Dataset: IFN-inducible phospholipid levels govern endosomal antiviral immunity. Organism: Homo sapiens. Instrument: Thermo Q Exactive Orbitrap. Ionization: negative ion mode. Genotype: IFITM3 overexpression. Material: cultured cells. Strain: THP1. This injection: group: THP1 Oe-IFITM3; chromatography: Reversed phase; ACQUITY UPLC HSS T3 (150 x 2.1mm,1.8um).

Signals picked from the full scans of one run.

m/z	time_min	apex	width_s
366.9950	4.82	4.9e3	49
206.0938	4.82	4.8e3	32
236.1050	4.82	4.6e3	16
225.1248	4.82	4.6e3	13
190.8592	4.83	7.0e4	3
347.1887	4.83	6.7e4	5
243.9003	4.83	5.5e4	4
265.5974	4.83	5.4e4	5
185.1547	4.83	5.0e4	536
323.1075	4.83	5.0e4	5
217.8783	4.83	4.6e4	3
192.8562	4.83	4.1e4	5
200.8590	4.83	4.0e4	5
163.8398	4.83	3.9e4	3
238.9134	4.83	3.8e4	7
309.1544	4.83	3.6e4	25
423.1386	4.83	3.6e4	4
316.8909	4.83	3.3e4	5
216.8538	4.83	3.3e4	4
405.0674	4.83	3.2e4	5
385.1086	4.83	3.1e4	5
429.1555	4.83	3.0e4	5
431.2455	4.83	2.8e4	4
409.1225	4.83	2.6e4	4
442.1095	4.83	2.5e4	4
180.8594	4.83	2.5e4	5
161.9132	4.83	2.5e4	6
363.1262	4.83	2.2e4	4
243.1975	4.83	2.2e4	6
415.1400	4.83	2.2e4	6
428.0934	4.83	2.1e4	4
197.1184	4.83	1.9e4	5
441.1119	4.83	1.7e4	5
585.2925	4.83	1.7e4	4
174.8607	4.83	1.6e4	5
407.1609	4.83	1.6e4	5
325.1045	4.83	1.6e4	5
387.1452	4.83	1.6e4	3
366.1008	4.83	1.5e4	5
447.1144	4.83	1.5e4	4
